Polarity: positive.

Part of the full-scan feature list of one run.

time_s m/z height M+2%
7 332.268 2.5e4 -
9 313.249 2.7e4 -
10 338.316 1.2e4 -
10 333.308 1.2e4 -
11 304.276 8.5e4 -
11 304.281 7.1e4 -
11 309.242 1.2e4 -
13 372.243 7.2e4 -
13 388.254 6.3e4 -
13 399.326 5.7e4 -
13 361.197 4.0e4 -
13 381.384 3.7e4 -
13 365.229 1.3e4 -
13 379.300 1.3e4 -
14 369.382 3.6e5 -
14 369.427 6.8e4 -
14 363.199 5.9e4 -
14 359.315 3.8e4 -
14 375.322 2.3e4 -
14 357.348 2.2e4 -
14 362.266 2.1e4 -
14 362.223 2.1e4 -
14 370.393 1.5e4 -
14 357.392 1.4e4 -
14 391.284 1.9e5 -
14 386.350 8.1e4 -
14 369.400 5.4e4 -
14 352.358 5.3e4 -
14 394.367 4.1e4 -
14 354.137 3.3e4 -
14 362.368 3.3e4 -
14 377.169 2.9e4 -
14 363.290 2.4e4 -
14 351.288 1.7e4 -
14 378.298 1.6e4 -
14 359.281 1.3e4 -
14 374.946 1.3e4 -
14 369.061 1.2e4 -
14 383.229 1.2e4 -
15 398.242 7.8e4 -
15 356.290 4.9e4 -
15 367.067 3.0e4 -
15 358.309 2.6e4 -
15 359.294 2.2e4 -
15 393.284 1.7e4 -
15 368.279 1.5e4 -
15 380.177 1.4e4 -
15 396.332 1.3e4 -
16 372.311 8.7e4 -
16 370.386 6.6e4 -
16 371.277 3.4e4 -
16 392.347 2.4e4 -
16 395.331 1.5e4 -
17 378.228 4.9e4 -
17 394.294 3.4e4 -
17 356.315 2.2e4 -
17 394.191 2.2e4 -
17 383.215 2.1e4 -
17 360.265 1.8e4 -
17 375.199 1.6e4 -
17 373.097 1.4e4 -
17 391.300 1.4e4 -
17 355.368 1.4e4 -
17 382.234 1.3e4 -
17 387.135 1.3e4 -
17 396.310 1.3e4 -
17 393.310 1.1e5 -
17 377.194 4.9e4 -
17 361.172 3.6e4 -
17 392.236 2.8e4 -
17 353.305 2.7e4 -
17 355.342 2.2e4 -
17 387.301 2.2e4 -
17 355.233 1.8e4 -
17 367.247 1.7e4 -
17 363.250 1.5e4 -
17 373.295 1.3e4 -
17 398.362 1.3e4 -
17 389.047 1.3e4 -
17 362.303 1.2e4 -
18 369.321 3.7e5 -
18 386.326 5.6e4 -
18 356.388 4.7e4 -
18 390.276 4.2e4 -
18 383.279 3.6e4 -
18 378.275 2.7e4 -
18 350.167 2.6e4 -
18 399.270 2.2e4 -
18 358.331 1.8e4 -
18 390.358 1.7e4 -
18 363.330 1.6e4 -
18 375.173 1.3e4 -
18 387.199 1.3e4 -
18 365.174 1.2e4 -
19 384.319 1.1e5 -
19 386.275 6.5e4 -
19 381.197 2.9e4 -
19 362.957 2.3e4 -
19 354.409 2.0e4 -
19 366.322 2.0e4 -
19 382.368 1.9e4 -
19 371.226 1.5e4 -
19 365.135 1.4e4 -
19 352.985 1.4e4 -
19 380.195 1.4e4 -
19 396.457 1.3e4 -
19 398.436 7.8e4 -
19 393.295 4.5e4 -
19 399.308 3.7e4 -
19 358.198 3.2e4 -
19 397.293 3.1e4 -
19 359.209 2.7e4 -
19 379.282 2.6e4 -
19 374.993 2.5e4 -
19 382.255 2.0e4 -
19 351.215 1.8e4 -
19 382.294 1.7e4 -
19 360.019 1.7e4 -
19 356.072 1.6e4 -
19 375.137 1.3e4 -
20 369.374 3.5e5 -
20 354.337 8.3e4 -
20 373.258 7.4e4 -
20 384.419 3.6e4 -
20 373.224 3.3e4 -
20 387.275 2.8e4 -
20 367.283 2.6e4 -
20 362.280 2.6e4 -
20 390.253 1.8e4 -
20 395.314 1.7e4 -
20 362.205 1.6e4 -
20 361.260 1.6e4 -
20 399.178 1.6e4 -
20 351.274 1.5e4 -
20 390.016 1.4e4 -
20 357.150 1.3e4 -
20 391.014 1.2e4 -
21 379.173 8.1e4 -
21 351.002 3.9e4 -
21 366.372 3.3e4 -
21 376.960 2.9e4 -
21 382.145 1.6e4 -
21 352.306 1.4e4 -
21 397.177 1.3e4 -
30 411.010 1.5e4 -
31 427.390 2.1e4 -
31 408.308 2.0e4 -
31 414.270 1.5e4 -
39 491.408 2.6e4 -
39 452.365 1.5e4 -
39 461.348 1.3e4 -
39 462.366 1.2e4 -
39 477.281 1.2e4 -
40 485.362 5.4e4 -
40 492.281 2.8e4 -
40 475.378 2.5e4 -
40 490.360 1.6e4 -
40 463.448 1.4e4 -
40 493.242 1.3e4 -
40 497.341 1.3e4 -
41 467.409 2.2e5 -
41 467.373 2.2e5 -
41 479.277 9.3e4 -
41 479.333 7.8e4 -
41 481.388 6.5e4 -
41 493.390 5.4e4 -
41 489.526 5.3e4 -
41 490.322 5.0e4 -
41 494.565 3.8e4 -
41 469.365 3.7e4 -
41 495.266 3.7e4 -
41 496.420 2.9e4 -
41 457.329 2.7e4 -
41 477.379 2.6e4 -
41 451.291 2.5e4 -
41 477.357 2.0e4 -
41 459.258 1.9e4 -
41 463.264 1.7e4 -
41 497.449 1.4e4 -
41 470.493 1.3e4 -
41 456.169 1.3e4 -
41 482.298 1.2e4 -
44 504.249 1.0e5 -
44 521.308 8.1e4 -
44 531.545 8.0e4 -
44 543.494 7.4e4 -
44 538.591 7.7e4 -
44 548.539 5.8e4 -
45 503.515 1.4e5 -
45 507.365 1.3e5 -
45 507.514 1.3e5 -
45 521.384 7.8e4 -
45 526.431 6.6e4 -
46 508.407 1.7e5 -
46 502.499 8.7e4 -
46 531.366 6.3e4 -
46 519.327 5.2e4 -
47 516.376 8.1e4 -
47 505.334 6.9e4 -
47 538.397 6.7e4 -
